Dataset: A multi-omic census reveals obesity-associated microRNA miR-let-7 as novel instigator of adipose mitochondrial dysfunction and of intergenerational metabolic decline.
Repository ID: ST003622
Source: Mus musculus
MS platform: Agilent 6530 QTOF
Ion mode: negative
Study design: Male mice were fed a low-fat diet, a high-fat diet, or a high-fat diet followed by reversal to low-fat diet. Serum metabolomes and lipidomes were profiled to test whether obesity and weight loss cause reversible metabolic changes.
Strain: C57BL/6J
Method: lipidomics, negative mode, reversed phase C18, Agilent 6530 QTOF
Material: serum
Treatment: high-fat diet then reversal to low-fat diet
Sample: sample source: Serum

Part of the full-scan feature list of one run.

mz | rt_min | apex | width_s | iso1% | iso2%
810.681 | 7.67 | 5.1e4 | 7 | 55 | 17
924.675 | 7.67 | 1.5e4 | 7 | 60 | 20
984.741 | 7.71 | 4.1e3 | 8 | 63 | -
709.649 | 7.78 | 3.5e3 | 8 | - | -
688.601 | 7.82 | 3.7e3 | 8 | 42 | 47
712.643 | 7.83 | 1.1e4 | 8 | 55 | 17
652.622 | 7.83 | 6.7e3 | 7 | 47 | 15
529.461 | 7.84 | 3.0e5 | 9 | 38 | 8
680.618 | 7.87 | 2.3e5 | 7 | 46 | -
656.573 | 7.87 | 5.2e4 | 7 | 41 | 40
620.596 | 7.87 | 2.9e4 | 7 | 46 | 10
734.590 | 7.87 | 1.4e4 | 7 | 45 | -
666.602 | 7.88 | 7.7e3 | 7 | 47 | -
711.627 | 7.89 | 4.8e3 | 11 | - | -
710.622 | 7.92 | 1.2e4 | 11 | - | -
706.634 | 7.95 | 1.8e5 | 7 | 48 | 12
682.597 | 7.95 | 5.0e4 | 6 | 63 | 48
646.612 | 7.95 | 2.3e4 | 7 | 46 | 13
709.615 | 7.96 | 2.2e4 | 7 | - | -
760.606 | 7.96 | 1.5e4 | 8 | 54 | 15
736.643 | 7.97 | 8.2e3 | 7 | 47 | -
527.445 | 8.06 | 3.9e4 | 8 | 39 | -
682.618 | 8.07 | 1.4e4 | 6 | - | -
709.631 | 8.13 | 4.6e3 | 2 | - | -
697.630 | 8.13 | 3.5e3 | 4 | - | -
666.638 | 8.15 | 1.0e4 | 7 | - | -
702.614 | 8.15 | 6.9e3 | 7 | 42 | 41
780.631 | 8.15 | 6.5e3 | 7 | 47 | -
726.659 | 8.16 | 1.6e4 | 8 | 46 | 18
729.636 | 8.16 | 4.0e3 | 8 | 54 | 20
667.640 | 8.17 | 4.8e3 | 9 | - | -
752.675 | 8.18 | 4.0e3 | 9 | 53 | 33
670.589 | 8.20 | 1.4e4 | 8 | 51 | 47
694.634 | 8.21 | 4.8e4 | 8 | 48 | 17
697.617 | 8.21 | 7.7e3 | 8 | 47 | 16
634.612 | 8.21 | 6.6e3 | 8 | 47 | 15
1012.774 | 8.21 | 4.3e3 | 7 | 72 | -
748.605 | 8.21 | 6.2e3 | 8 | - | -
988.773 | 8.23 | 3.8e3 | 7 | 66 | -
696.646 | 8.42 | 3.5e3 | 12 | 52 | 22
709.019 | 8.47 | 4.7e3 | 59 | - | -
762.621 | 8.51 | 1.4e4 | 8 | 48 | 17
708.649 | 8.52 | 1.4e5 | 7 | 47 | 14
684.604 | 8.52 | 4.1e4 | 7 | 48 | 41
648.627 | 8.52 | 1.9e4 | 7 | 46 | 12
738.661 | 8.52 | 7.2e3 | 8 | 56 | -
711.631 | 8.53 | 1.9e4 | 8 | 49 | 13
141.112 | 8.54 | 2.8e4 | 8 | - | -
141.112 | 8.62 | 2.8e4 | 2 | 4 | -
724.678 | 8.70 | 4.1e3 | 9 | - | -
711.661 | 8.70 | 3.8e3 | 8 | - | -
141.112 | 8.72 | 2.8e4 | 4 | - | -
722.664 | 8.73 | 4.8e3 | 11 | 57 | -
754.689 | 8.75 | 3.5e3 | 10 | 52 | -
738.695 | 8.96 | 6.2e3 | 9 | 49 | 16
141.112 | 8.99 | 2.9e4 | 14 | - | -
306.025 | 9.13 | 4.6e3 | 115 | - | -
538.998 | 10.32 | 3.7e3 | 316 | - | -
775.611 | 10.68 | 3.5e3 | 17 | 70 | -
300.008 | 10.75 | 3.5e3 | 319 | - | -
456.995 | 11.01 | 3.5e3 | 286 | - | -
320.999 | 11.05 | 3.5e3 | 181 | - | -
309.173 | 11.16 | 3.5e3 | 39 | - | -
277.182 | 11.16 | 4.1e3 | 48 | - | -
265.146 | 11.28 | 5.1e3 | 60 | - | -
305.214 | 11.30 | 6.2e3 | 37 | 18 | -
473.397 | 11.31 | 3.6e3 | 55 | - | -
305.214 | 12.46 | 4.5e3 | 25 | - | -
288.011 | 12.90 | 4.3e3 | 29 | - | -
288.010 | 13.36 | 4.7e3 | 16 | - | -
288.014 | 13.38 | 5.3e3 | 3 | - | -
288.011 | 13.74 | 5.6e3 | 33 | - | -
447.017 | 14.02 | 3.7e3 | 23 | - | -
288.013 | 14.07 | 5.7e3 | 8 | - | -
288.010 | 14.31 | 5.6e3 | 13 | - | -
